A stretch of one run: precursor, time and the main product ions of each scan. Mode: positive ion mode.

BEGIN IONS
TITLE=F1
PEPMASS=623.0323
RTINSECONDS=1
269.935 4
287.950 4
289.943 6
291.940 5
331.950 8
333.951 5
351.960 8
353.957 4
373.963 4
393.970 22
395.965 4
413.975 12
415.974 11
416.958 4
455.987 16
457.981 7
475.991 21
477.989 40
478.983 7
540.005 100
541.007 14
558.017 31
559.024 5
623.032 98
END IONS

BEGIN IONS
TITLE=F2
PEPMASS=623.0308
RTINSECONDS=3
204.973 4
248.980 4
269.937 5
287.946 5
289.939 7
290.924 5
291.939 4
292.920 4
311.944 4
329.957 4
331.952 10
333.947 3
351.959 8
353.953 4
373.969 5
391.972 4
393.971 24
395.968 5
413.977 16
415.972 14
455.988 21
457.978 6
475.992 21
477.988 40
478.986 4
540.006 100
541.004 9
558.019 33
623.031 99
END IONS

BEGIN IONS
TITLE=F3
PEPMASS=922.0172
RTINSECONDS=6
921.701 5
921.762 8
921.876 11
922.015 100
END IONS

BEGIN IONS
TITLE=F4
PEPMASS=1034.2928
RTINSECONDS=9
301.140 15
355.046 4
413.150 5
413.196 8
413.266 100
414.203 4
414.256 22
644.000 6
645.016 4
END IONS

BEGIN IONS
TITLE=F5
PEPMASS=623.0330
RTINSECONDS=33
125.992 5
204.976 3
269.941 4
287.950 6
289.944 6
290.929 4
291.936 3
329.956 4
331.954 13
333.952 3
351.958 10
352.941 4
353.950 5
371.970 4
373.965 4
391.969 4
393.968 24
395.970 5
413.976 17
415.971 19
416.959 5
455.988 23
457.985 6
475.994 30
477.991 44
478.983 5
540.006 100
541.010 11
558.017 35
559.024 5
623.032 91
END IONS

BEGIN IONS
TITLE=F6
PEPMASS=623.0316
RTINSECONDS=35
125.992 4
168.005 5
269.937 6
287.945 5
289.943 9
290.927 5
291.938 4
292.917 3
309.955 3
311.949 5
329.957 3
331.952 13
333.953 4
351.958 8
352.945 4
353.953 5
371.967 4
373.963 4
391.975 4
393.971 26
395.962 4
411.987 4
413.974 17
415.970 14
416.953 5
455.989 22
457.984 8
475.993 25
477.990 34
478.983 6
494.003 4
540.007 100
541.011 12
558.015 36
559.015 3
623.032 92
END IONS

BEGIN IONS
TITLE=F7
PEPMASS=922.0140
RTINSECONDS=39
96.927 4
327.054 4
418.890 5
691.313 4
776.056 4
789.946 6
922.017 100
END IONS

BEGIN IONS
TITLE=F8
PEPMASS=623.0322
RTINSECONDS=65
125.993 5
204.973 4
247.932 4
269.939 5
287.945 4
289.940 9
290.924 3
291.939 3
292.926 3
311.946 5
331.951 13
333.948 4
351.962 9
352.941 3
353.955 5
373.963 5
393.971 27
395.961 5
413.972 16
415.973 14
416.956 5
455.986 23
457.985 5
475.994 26
476.993 3
477.989 42
478.984 5
540.005 100
541.010 13
558.015 32
559.020 4
623.030 91
END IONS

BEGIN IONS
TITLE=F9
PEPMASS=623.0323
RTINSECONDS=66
125.991 6
204.974 4
269.937 4
287.948 4
289.942 7
290.927 3
291.937 5
329.959 4
331.953 15
333.951 3
349.965 3
351.958 10
353.956 6
373.963 4
393.969 22
395.962 4
413.976 14
415.970 17
455.988 20
457.984 6
475.993 24
477.989 37
478.978 6
540.006 100
541.005 11
558.013 30
559.020 4
623.033 95
END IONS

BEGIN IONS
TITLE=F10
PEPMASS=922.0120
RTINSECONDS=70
677.976 3
789.989 4
922.012 100
END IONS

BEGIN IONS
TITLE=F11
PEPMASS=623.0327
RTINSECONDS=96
125.991 4
204.973 4
245.936 4
269.938 5
287.944 4
289.944 8
290.931 6
291.940 5
292.923 3
329.959 6
331.956 12
333.942 3
351.962 9
353.957 5
373.969 4
393.968 24
395.968 5
413.977 16
415.972 16
455.985 22
457.984 7
475.995 24
477.988 38
478.983 6
540.007 100
541.010 13
558.019 35
623.033 91
END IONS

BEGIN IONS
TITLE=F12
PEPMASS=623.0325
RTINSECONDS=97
125.992 5
204.975 3
245.937 5
247.928 4
269.940 4
287.948 5
289.943 9
290.922 4
291.943 4
292.920 3
311.946 4
329.962 3
331.953 12
333.946 5
351.960 9
352.949 4
353.951 6
373.963 4
391.977 4
393.969 21
395.963 5
411.980 4
413.974 15
414.965 4
415.967 13
416.968 4
455.985 22
457.985 7
475.994 20
477.987 39
478.990 6
540.005 100
541.009 10
558.016 32
559.019 4
623.032 83
END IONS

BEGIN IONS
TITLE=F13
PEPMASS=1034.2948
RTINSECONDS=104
239.095 5
301.145 9
413.186 13
413.266 100
414.201 7
414.267 18
484.773 5
END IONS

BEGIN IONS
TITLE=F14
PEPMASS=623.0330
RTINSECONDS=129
125.993 5
204.975 6
247.937 4
287.947 4
289.944 8
290.932 4
291.941 3
311.950 5
331.953 13
333.952 5
349.960 4
351.958 9
353.952 4
373.958 4
393.969 26
395.968 5
413.974 17
415.973 17
455.986 20
457.980 6
475.995 24
477.989 44
478.986 4
540.007 100
541.007 10
558.015 29
559.029 4
623.032 99
END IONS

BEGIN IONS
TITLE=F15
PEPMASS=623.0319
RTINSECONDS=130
125.991 3
245.937 3
247.931 3
269.937 4
287.949 4
289.946 7
290.928 4
291.936 5
309.953 3
311.951 3
329.956 4
331.952 11
333.950 4
351.959 10
352.949 3
353.951 5
354.938 3
373.963 4
393.970 23
413.976 15
415.975 12
416.958 3
455.987 22
457.985 6
475.992 22
477.990 39
478.990 5
540.006 100
541.007 11
558.017 32
559.018 4
623.029 90
END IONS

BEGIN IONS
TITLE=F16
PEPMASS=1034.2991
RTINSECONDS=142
301.107 10
301.142 6
302.098 4
413.196 22
413.265 100
414.134 5
414.263 20
540.073 4
END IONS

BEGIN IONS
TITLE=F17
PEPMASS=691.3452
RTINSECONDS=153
212.019 4
226.035 6
301.030 18
301.072 100
301.137 9
301.987 4
302.077 14
342.066 4
357.016 4
413.221 10
413.267 35
414.236 4
414.277 9
431.150 6
602.002 4
652.207 4
END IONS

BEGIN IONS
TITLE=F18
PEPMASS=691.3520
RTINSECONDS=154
235.043 4
301.068 100
301.139 12
302.071 11
302.133 5
337.171 5
394.970 4
407.074 5
413.208 6
413.265 38
414.267 15
602.029 4
622.017 6
END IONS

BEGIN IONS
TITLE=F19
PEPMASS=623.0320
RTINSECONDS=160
125.991 4
168.004 4
269.931 4
274.934 4
287.947 5
289.943 5
290.931 5
291.937 3
309.947 4
311.948 3
329.954 3
331.954 10
333.945 4
351.960 10
352.945 4
353.956 5
373.963 5
393.969 22
395.963 4
413.976 15
415.972 14
455.987 20
457.981 8
475.994 23
477.989 36
478.991 4
540.006 97
541.010 10
558.017 30
559.028 5
623.031 100
END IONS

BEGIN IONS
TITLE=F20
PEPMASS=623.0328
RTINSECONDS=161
125.992 3
204.975 3
245.937 4
247.935 3
269.938 4
274.932 3
287.946 6
289.940 7
290.924 3
291.935 5
311.946 5
329.959 4
331.949 12
333.950 5
351.963 9
352.942 4
353.952 6
373.957 3
391.977 4
393.968 24
395.964 5
413.976 14
415.972 16
416.957 3
455.984 16
457.980 6
475.989 20
477.002 4
477.987 41
478.986 5
540.007 100
541.010 12
558.018 34
559.011 6
602.018 3
623.033 86
END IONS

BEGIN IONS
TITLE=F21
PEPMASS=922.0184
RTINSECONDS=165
231.103 3
301.075 20
302.059 6
396.112 3
429.901 3
576.587 3
677.980 3
790.033 3
922.018 100
END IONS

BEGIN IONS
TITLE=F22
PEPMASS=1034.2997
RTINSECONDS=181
201.071 6
281.159 6
301.137 20
308.125 5
413.262 100
414.263 22
414.308 6
488.735 7
638.862 7
684.092 8
END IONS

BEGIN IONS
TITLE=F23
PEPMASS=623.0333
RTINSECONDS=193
125.993 5
204.974 4
269.936 6
287.947 5
289.941 8
290.932 5
291.938 4
292.924 3
311.945 4
329.953 3
331.954 12
349.958 3
351.956 7
352.953 4
353.955 5
371.968 3
373.958 4
391.969 5
393.970 24
395.967 4
411.985 3
413.976 15
414.967 3
415.972 13
416.966 4
455.988 24
457.984 7
475.995 23
477.986 38
478.988 4
540.007 100
541.010 11
558.017 37
559.011 3
623.033 93
END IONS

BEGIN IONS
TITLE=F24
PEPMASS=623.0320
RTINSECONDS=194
125.992 4
245.934 4
269.940 5
287.947 6
289.945 5
290.929 4
291.940 5
311.950 4
329.958 4
331.950 12
333.951 4
351.960 10
353.950 7
371.970 4
373.968 4
391.977 4
393.970 22
395.967 6
411.977 4
413.978 18
415.975 20
455.985 20
457.986 6
475.995 22
477.990 41
478.982 5
540.005 100
541.005 11
558.018 36
559.021 4
623.031 94
END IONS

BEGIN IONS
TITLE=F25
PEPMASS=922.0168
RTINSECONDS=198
433.947 4
613.829 3
789.954 4
790.014 3
922.012 100
END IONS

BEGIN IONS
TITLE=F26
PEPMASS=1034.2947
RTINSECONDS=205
301.145 6
413.191 9
413.260 100
414.267 24
644.011 10
647.303 5
END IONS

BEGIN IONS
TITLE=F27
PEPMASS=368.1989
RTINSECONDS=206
95.061 4
101.057 4
104.107 9
110.069 3
121.044 4
121.063 13
124.999 7
135.064 3
135.119 5
144.066 4
148.122 4
184.042 17
184.073 100
191.135 3
203.102 4
208.108 4
220.170 5
233.031 3
251.002 4
254.086 3
345.019 4
352.209 16
357.240 4
366.093 4
END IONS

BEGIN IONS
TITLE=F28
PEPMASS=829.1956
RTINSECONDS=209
121.017 6
121.038 6
121.064 62
122.066 4
135.012 3
135.080 34
136.086 3
149.097 27
191.144 100
192.148 16
208.168 73
209.170 6
330.845 3
536.988 4
539.091 4
622.004 10
623.035 3
END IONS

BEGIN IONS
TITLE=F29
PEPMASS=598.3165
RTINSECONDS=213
125.073 7
136.076 88
137.081 11
159.092 17
160.085 5
171.149 100
172.150 6
184.075 5
185.074 4
199.144 85
200.144 13
201.151 5
230.090 5
233.128 10
235.142 7
256.148 11
261.114 7
284.143 11
285.150 6
296.185 5
317.183 8
362.209 11
363.215 5
385.188 7
404.183 5
413.254 9
417.694 16
418.166 5
418.240 5
450.242 7
499.261 8
529.193 4
551.296 40
552.287 8
553.294 5
590.299 4
END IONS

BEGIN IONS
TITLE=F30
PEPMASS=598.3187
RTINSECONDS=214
119.050 5
125.067 4
136.076 100
137.076 10
147.045 8
159.092 6
171.148 72
172.154 6
184.042 5
184.080 4
197.125 5
199.100 7
199.144 87
230.105 5
233.124 8
235.139 6
256.144 7
261.111 6
268.134 4
284.134 14
317.185 10
361.168 4
362.207 5
363.216 6
386.212 5
398.186 4
413.252 6
417.707 14
418.225 7
450.236 6
499.219 4
499.253 4
530.267 8
551.291 31
552.296 7
590.311 6
END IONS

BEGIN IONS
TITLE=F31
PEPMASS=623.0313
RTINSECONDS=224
125.991 5
168.001 4
204.975 3
245.935 3
269.936 4
287.949 6
289.945 7
290.930 6
291.937 5
292.922 3
309.951 3
329.960 4
331.954 13
333.949 4
349.964 5
351.957 8
353.953 4
373.965 4
391.976 4
393.972 24
395.965 4
411.981 3
413.973 16
415.973 14
416.956 4
455.989 21
457.986 8
475.993 24
477.000 3
477.989 42
478.981 7
540.007 100
541.011 14
558.019 34
559.023 6
623.033 85
END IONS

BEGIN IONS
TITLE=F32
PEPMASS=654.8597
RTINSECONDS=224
136.055 8
136.075 16
183.150 8
184.067 6
185.160 49
205.128 7
213.158 100
214.161 16
235.143 15
238.141 6
256.142 8
261.124 5
263.109 7
267.174 5
267.207 8
301.132 5
306.159 5
312.181 6
312.231 34
335.106 5
385.116 7
413.278 7
417.708 6
418.969 6
447.302 7
448.305 7
490.172 6
532.040 5
551.272 7
557.155 6
616.104 5
END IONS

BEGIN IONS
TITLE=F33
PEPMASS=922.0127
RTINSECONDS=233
104.110 8
389.177 4
533.245 5
574.238 4
600.277 4
922.012 100
END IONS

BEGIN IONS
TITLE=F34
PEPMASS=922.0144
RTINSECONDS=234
184.075 10
309.182 4
574.237 6
789.943 5
789.989 5
922.017 100
END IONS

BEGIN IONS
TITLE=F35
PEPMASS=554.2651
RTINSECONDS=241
104.112 3
148.004 22
184.051 4
184.073 14
393.238 5
411.254 9
429.252 3
482.221 2
500.236 11
501.241 6
502.251 2
516.198 3
517.185 3
518.250 8
519.238 3
534.221 20
536.172 3
536.250 4
537.279 4
552.109 4
552.228 100
END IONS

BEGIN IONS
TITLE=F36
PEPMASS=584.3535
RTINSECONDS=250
104.107 18
136.087 6
184.073 100
185.072 11
192.085 5
194.997 5
229.140 6
304.105 5
330.197 5
412.209 15
413.199 7
516.310 5
535.323 7
552.154 4
558.001 5
END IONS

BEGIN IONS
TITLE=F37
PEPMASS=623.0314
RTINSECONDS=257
269.935 4
289.939 5
331.953 10
351.959 7
353.957 5
393.972 21
395.959 4
413.975 14
415.972 15
455.986 17
457.982 6
475.994 22
477.989 40
478.987 5
540.005 99
541.012 11
558.017 36
559.020 5
623.031 100
END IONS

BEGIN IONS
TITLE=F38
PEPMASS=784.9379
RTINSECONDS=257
184.072 10
319.237 2
337.252 19
338.255 3
395.258 5
413.264 10
462.266 93
463.268 28
464.267 7
480.277 33
481.283 11
482.268 3
484.252 3
498.284 23
499.287 6
500.258 2
500.294 3
502.259 11
503.265 4
516.297 9
517.302 3
520.269 19
521.276 8
522.266 2
538.280 100
539.284 28
540.285 9
541.281 3
END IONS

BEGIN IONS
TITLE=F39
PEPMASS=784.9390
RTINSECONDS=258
126.018 2
184.073 14
319.240 3
337.251 16
338.258 3
395.252 6
413.264 8
414.273 3
462.266 96
463.268 25
464.263 8
480.276 32
481.283 11
482.283 4
484.244 4
498.205 2
498.289 20
499.296 6
500.287 2
502.256 11
503.270 2
516.305 9
520.270 21
521.208 2
521.276 7
538.124 2
538.280 100
539.284 31
540.278 8
541.283 3
END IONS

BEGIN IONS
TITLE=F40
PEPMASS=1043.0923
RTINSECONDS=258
337.252 5
462.175 4
462.266 58
463.269 16
464.265 5
480.160 2
480.276 44
481.281 17
482.280 4
498.143 2
498.285 57
499.293 17
500.291 9
501.295 2
516.296 37
517.235 3
517.304 11
518.277 4
518.309 2
520.270 6
521.275 4
533.326 4
538.139 4
538.279 100
539.289 32
540.281 9
541.286 2
1013.557 3
1013.621 2
1031.396 2
1031.466 3
1031.596 37
1032.603 22
1033.599 12
1034.594 5
END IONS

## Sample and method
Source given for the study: animalia
Acquired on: maXis
Preparation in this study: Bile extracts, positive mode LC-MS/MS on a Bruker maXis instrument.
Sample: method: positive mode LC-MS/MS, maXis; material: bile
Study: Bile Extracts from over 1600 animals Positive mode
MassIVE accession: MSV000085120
